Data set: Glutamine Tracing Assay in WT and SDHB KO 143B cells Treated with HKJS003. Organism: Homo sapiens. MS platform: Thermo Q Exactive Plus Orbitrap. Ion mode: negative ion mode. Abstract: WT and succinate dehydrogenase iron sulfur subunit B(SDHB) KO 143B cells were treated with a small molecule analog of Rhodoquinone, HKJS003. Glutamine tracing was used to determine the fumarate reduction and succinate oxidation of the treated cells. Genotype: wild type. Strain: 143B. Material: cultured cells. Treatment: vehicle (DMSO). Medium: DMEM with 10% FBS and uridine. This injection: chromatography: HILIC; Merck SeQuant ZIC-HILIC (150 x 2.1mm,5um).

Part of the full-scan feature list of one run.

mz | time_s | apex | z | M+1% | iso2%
227.068 | 190 | 1.4e5 | - | - | -
206.068 | 190 | 1.4e5 | - | - | -
238.085 | 190 | 1.3e5 | - | - | -
197.057 | 190 | 1.3e5 | - | - | -
238.109 | 190 | 1.3e5 | - | - | -
215.068 | 190 | 1.3e5 | - | - | -
199.081 | 190 | 1.3e5 | - | - | -
122.054 | 190 | 1.3e5 | - | - | -
160.087 | 190 | 1.3e5 | - | - | -
194.056 | 190 | 1.3e5 | - | - | -
124.039 | 190 | 1.2e5 | - | - | -
220.084 | 190 | 1.2e5 | - | - | -
226.085 | 190 | 1.2e5 | - | - | -
151.039 | 190 | 1.2e5 | - | - | -
281.116 | 190 | 1.1e5 | - | - | -
231.100 | 190 | 1.1e5 | - | - | -
181.051 | 190 | 1.1e5 | - | - | -
195.067 | 190 | 1.1e5 | - | - | -
168.077 | 190 | 1.1e5 | - | - | -
174.030 | 190 | 1.1e5 | - | - | -
215.105 | 190 | 1.1e5 | - | - | -
170.072 | 190 | 1.1e5 | - | - | -
217.084 | 190 | 1.1e5 | - | - | -
152.082 | 190 | 1.1e5 | - | - | -
192.077 | 190 | 1.1e5 | - | - | -
174.086 | 190 | 1.1e5 | - | - | -
216.052 | 190 | 1.1e5 | - | - | -
173.118 | 190 | 1.1e5 | - | - | -
174.041 | 190 | 1.0e5 | - | - | -
134.054 | 190 | 1.0e5 | - | - | -
167.045 | 190 | 1.0e5 | - | - | -
126.055 | 190 | 1.0e5 | - | - | -
258.100 | 190 | 1.0e5 | - | - | -
131.060 | 190 | 1.0e5 | - | - | -
226.092 | 190 | 1.0e5 | - | - | -
215.057 | 190 | 1.0e5 | - | - | -
242.068 | 190 | 9.9e4 | - | - | -
165.066 | 190 | 9.6e4 | - | - | -
256.095 | 190 | 9.6e4 | - | - | -
145.059 | 190 | 9.4e4 | - | - | -
239.068 | 190 | 9.3e4 | - | - | -
244.120 | 190 | 9.3e4 | - | - | -
163.070 | 190 | 9.3e4 | - | - | -
257.079 | 190 | 9.2e4 | - | - | -
214.092 | 190 | 9.1e4 | - | - | -
248.116 | 190 | 8.1e4 | - | - | -
283.095 | 190 | 8.0e4 | - | - | -
231.089 | 190 | 7.9e4 | - | - | -
228.052 | 190 | 7.8e4 | - | - | -
263.105 | 190 | 7.7e4 | - | - | -
298.106 | 190 | 7.6e4 | - | - | -
245.079 | 190 | 7.6e4 | - | - | -
129.045 | 190 | 7.6e4 | - | - | -
162.959 | 190 | 7.5e4 | - | - | -
279.111 | 190 | 7.2e4 | - | - | -
293.127 | 190 | 7.0e4 | - | - | -
245.116 | 190 | 6.9e4 | - | - | -
125.054 | 190 | 6.8e4 | - | - | -
224.057 | 190 | 6.8e4 | - | - | -
79.956 | 193 | 7.8e4 | - | - | -
117.019 | 194 | 2.4e5 | - | - | -
80.010 | 194 | 9.4e4 | - | - | -
127.039 | 194 | 9.0e4 | - | - | -
112.014 | 194 | 7.8e4 | - | - | -
129.029 | 196 | 8.1e4 | - | - | -
806.592 | 196 | 7.2e4 | - | - | -
179.071 | 196 | 6.9e4 | - | - | -
375.031 | 197 | 1.0e5 | - | - | -
183.138 | 197 | 8.5e4 | - | - | -
145.086 | 197 | 8.1e4 | - | - | -
211.134 | 197 | 7.9e4 | - | - | -
241.084 | 199 | 2.8e5 | - | - | -
109.003 | 199 | 1.4e5 | - | - | -
176.020 | 199 | 1.2e5 | - | - | -
132.029 | 200 | 9.7e4 | - | - | -
207.012 | 200 | 9.0e4 | - | - | -
169.123 | 200 | 8.6e4 | - | - | -
151.039 | 202 | 1.3e5 | - | - | -
355.055 | 202 | 1.1e5 | - | - | -
92.013 | 202 | 1.0e5 | - | - | -
130.050 | 202 | 9.7e4 | - | - | -
159.102 | 202 | 9.2e4 | - | - | -
134.054 | 202 | 8.2e4 | - | - | -
176.093 | 202 | 7.4e4 | - | - | -
182.056 | 202 | 6.8e4 | - | - | -
165.077 | 203 | 5.0e5 | - | - | -
117.020 | 203 | 3.7e5 | - | - | -
214.109 | 203 | 1.1e5 | - | - | -
143.915 | 203 | 9.8e4 | - | - | -
116.071 | 203 | 9.7e4 | - | - | -
170.072 | 203 | 8.5e4 | - | - | -
227.093 | 203 | 8.5e4 | - | - | -
99.925 | 203 | 8.2e4 | - | - | -
148.070 | 203 | 7.3e4 | - | - | -
176.038 | 204 | 2.8e5 | - | - | -
129.045 | 204 | 7.4e4 | - | - | -
71.012 | 206 | 9.7e4 | - | - | -
245.079 | 206 | 7.4e4 | - | - | -
189.089 | 206 | 7.0e4 | - | - | -
169.086 | 207 | 1.2e5 | - | - | -
